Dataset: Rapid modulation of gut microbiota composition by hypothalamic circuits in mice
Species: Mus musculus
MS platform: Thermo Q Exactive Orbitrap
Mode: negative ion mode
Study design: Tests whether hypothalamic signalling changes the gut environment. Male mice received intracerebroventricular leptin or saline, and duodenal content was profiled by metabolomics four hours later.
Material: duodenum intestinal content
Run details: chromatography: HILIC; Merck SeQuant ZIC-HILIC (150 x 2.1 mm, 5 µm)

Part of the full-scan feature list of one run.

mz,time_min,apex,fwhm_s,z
68.9958,11.10,3.3e5,19,-
359.1939,11.10,2.8e5,16,-
514.2840,11.10,2.8e5,16,-
229.9376,11.10,2.0e5,13,-
98.9499,11.10,1.7e5,22,-
203.9374,11.10,1.7e5,19,-
442.2312,11.10,1.4e5,13,-
169.0516,11.10,9.3e4,35,-
262.0566,11.10,9.2e4,13,-
130.9312,11.10,9.1e4,35,-
135.9722,11.10,8.2e4,22,-
403.1833,11.10,6.2e4,22,-
245.9473,11.10,6.2e4,22,-
477.1459,11.10,6.1e4,16,-
139.0048,11.10,5.2e4,19,-
267.9526,11.10,4.9e4,19,-
254.0156,11.10,3.9e4,22,-
243.0623,11.10,3.8e4,26,-
126.9372,11.16,8.7e5,16,-
500.2469,11.16,8.4e5,10,-
318.1674,11.16,7.1e5,10,-
320.0924,11.16,6.2e5,10,-
215.0335,11.16,5.7e5,19,-
128.9343,11.16,5.6e5,16,-
386.2047,11.16,5.6e5,13,-
140.9874,11.16,5.4e5,29,-
187.9427,11.16,3.9e5,16,-
190.0189,11.16,3.8e5,19,-
149.0465,11.16,3.7e5,13,-
122.0595,11.16,3.7e5,10,-
332.1468,11.16,3.6e5,16,-
260.1250,11.16,3.6e5,10,-
242.0532,11.16,3.6e5,19,-
259.0915,11.16,3.5e5,16,-
432.2103,11.16,3.4e5,10,-
315.1676,11.16,2.9e5,13,-
372.1891,11.16,2.7e5,16,-
373.1734,11.16,2.6e5,10,-
119.0494,11.16,2.6e5,10,-
301.1517,11.16,2.5e5,19,-
173.0101,11.16,2.4e5,19,-
77.0287,11.16,2.3e5,16,-
286.1407,11.16,2.3e5,13,-
82.9546,11.16,2.3e5,13,-
402.1999,11.16,2.2e5,13,-
446.2256,11.16,2.2e5,16,-
416.2154,11.16,2.0e5,19,-
558.2906,11.16,2.0e5,13,-
112.0417,11.16,1.9e5,19,-
254.9817,11.16,1.8e5,13,-
359.1578,11.16,1.8e5,10,-
191.0205,11.16,1.8e5,16,-
164.0576,11.16,1.7e5,10,-
405.1997,11.16,1.6e5,16,-
83.0256,11.16,1.5e5,32,-
686.1453,11.16,1.4e5,10,-
171.0787,11.16,1.4e5,26,-
172.9588,11.16,1.2e5,35,-
512.2680,11.16,1.2e5,16,-
543.2774,11.16,1.2e5,16,-
145.0518,11.16,1.0e5,32,-
177.0349,11.16,1.0e5,16,-
443.2263,11.16,9.3e4,16,-
233.9304,11.16,9.1e4,26,-
72.9932,11.16,9.1e4,16,-
387.1884,11.16,8.3e4,10,-
249.9424,11.16,7.2e4,22,-
398.2045,11.16,5.4e4,16,-
533.2571,11.16,5.0e4,19,-
186.9347,11.16,4.4e4,22,-
237.0884,11.21,6.3e5,16,-
196.0293,11.21,3.5e5,10,-
162.9836,11.21,3.4e4,26,-
221.0669,11.26,4.9e5,13,-
214.0244,11.26,2.3e5,13,-
125.0257,11.26,7.5e4,26,-
346.1622,11.32,5.8e5,13,1
544.2723,11.32,7.2e4,19,-
78.9594,11.37,5.8e5,9,-
230.1150,11.37,3.9e5,16,-
361.1731,11.37,3.4e5,16,-
245.9843,11.37,3.0e5,13,-
267.0720,11.37,2.7e5,13,-
71.0139,11.37,2.0e5,16,-
130.0522,11.37,1.8e5,58,-
434.1678,11.37,1.7e5,10,-
460.2041,11.37,1.6e5,13,-
91.0204,11.37,6.7e4,38,-
235.9264,11.37,6.4e4,26,-
389.1679,11.42,6.1e5,16,-
187.1096,11.42,5.6e5,26,-
90.9809,11.42,3.3e5,38,-
86.0000,11.42,3.1e5,38,-
68.9958,11.42,3.1e5,35,-
182.9980,11.42,1.6e5,51,-
146.9398,11.42,5.9e4,35,-
135.0326,11.47,6.6e5,48,-
178.9737,11.47,5.5e5,13,-
152.0609,11.53,5.1e5,13,-
186.0392,11.53,4.5e5,13,-
575.9526,11.53,4.4e5,10,-
157.0129,11.53,4.1e5,32,-
156.0291,11.53,4.0e5,13,-
104.9551,11.53,3.0e5,19,-
112.9737,11.53,1.2e5,16,-
172.9421,11.53,5.2e4,22,-
792.8621,11.58,8.9e5,16,-
690.8807,11.58,5.6e5,10,-
622.8928,11.58,4.5e5,13,-
127.0026,11.58,3.0e5,22,-
238.9321,11.58,2.6e5,22,-
466.9384,11.58,2.5e5,13,-
330.9636,11.58,2.3e5,19,-
306.9191,11.58,2.2e5,19,-
262.9758,11.58,1.8e5,19,-
62.2413,11.58,1.8e5,19,-
170.9454,11.58,1.6e5,22,-
534.9249,11.58,1.3e5,19,-
91.9908,11.58,1.1e5,26,-
174.0998,11.58,9.7e4,32,-
67.9874,11.58,4.9e4,16,-
227.1408,11.58,4.5e4,84,-
112.9809,11.63,5.3e5,16,-
224.0782,11.63,4.6e5,26,-
248.9740,11.63,4.2e5,16,-
112.9801,11.63,3.6e5,16,-
113.0200,11.63,3.3e5,22,-
482.0301,11.63,3.1e5,13,-
398.9510,11.63,1.8e5,19,-
240.9290,11.63,1.2e5,19,-
125.0368,11.63,9.1e4,29,-
224.9997,11.63,7.5e4,29,-
222.9843,11.63,6.0e4,26,-
292.9871,11.63,5.5e4,19,-
346.0561,11.69,7.6e5,35,1
591.0767,11.69,7.6e5,13,-
414.0435,11.69,3.6e5,13,-
221.0671,11.69,3.2e5,10,-
189.0889,11.69,2.9e5,19,-
180.9655,11.69,2.6e5,22,-
226.0653,11.69,2.4e5,16,-
84.9912,11.69,1.6e5,26,-
374.9069,11.69,1.5e5,19,-
178.0731,11.69,1.3e5,22,-
250.9760,11.69,1.1e5,26,-
550.0170,11.69,1.1e5,13,-
194.9893,11.69,8.8e4,19,-
267.0719,11.74,2.5e5,35,-
206.0676,11.74,2.0e5,13,-
162.0500,11.74,1.8e5,39,-
172.0990,11.74,6.1e4,58,-
265.9505,11.74,6.0e4,13,-
333.9381,11.74,4.8e4,26,-
417.0116,11.85,7.4e5,13,-
484.9988,11.85,5.2e5,13,-
127.0526,11.85,3.7e5,10,-
391.0161,11.85,3.4e5,13,-
146.0601,11.85,9.2e4,10,-
180.0536,11.85,4.0e4,74,-
199.9700,11.90,6.7e5,13,-
261.0227,11.90,7.4e4,13,-
129.9770,11.95,6.5e5,19,-
68.9958,11.95,3.5e5,13,-
372.1891,11.95,2.1e5,13,-
386.2050,11.95,1.1e5,19,-
223.0464,11.95,8.4e4,35,-
159.0311,11.95,6.1e4,19,-
120.0138,11.95,5.4e4,13,-
209.0561,11.95,5.1e4,126,-
91.0210,11.95,4.9e4,26,-
467.3019,11.95,4.0e4,39,-
138.0572,11.95,3.1e4,52,-
182.9235,11.95,2.5e4,39,-
113.0370,12.01,8.5e5,10,-
189.0137,12.01,7.2e5,10,-
193.0361,12.01,4.6e5,55,-
74.0249,12.01,4.4e5,19,-
226.0395,12.01,3.9e5,13,-
164.0399,12.01,3.5e5,13,-
128.9609,12.01,2.9e5,94,-
208.0832,12.01,2.4e5,23,-
240.0104,12.01,2.3e5,10,-
331.1623,12.01,1.0e5,22,-
269.0876,12.01,8.4e4,10,-
205.0360,12.01,7.1e4,87,-
358.1735,12.01,6.9e4,16,-
100.0414,12.01,6.0e4,84,-
210.0707,12.01,4.8e4,64,-
304.2363,12.01,4.2e4,75,-
127.0415,12.01,4.2e4,23,-
280.2364,12.01,4.0e4,26,-
234.0558,12.06,9.0e5,13,-
217.0835,12.06,7.0e5,10,-
165.0414,12.06,6.1e5,49,-
201.0888,12.06,3.8e5,10,-
91.0276,12.06,3.8e5,26,-
465.2831,12.06,3.5e5,13,-
114.0209,12.06,2.9e5,13,-
90.9821,12.06,2.4e5,10,-
260.1249,12.06,2.3e5,16,-
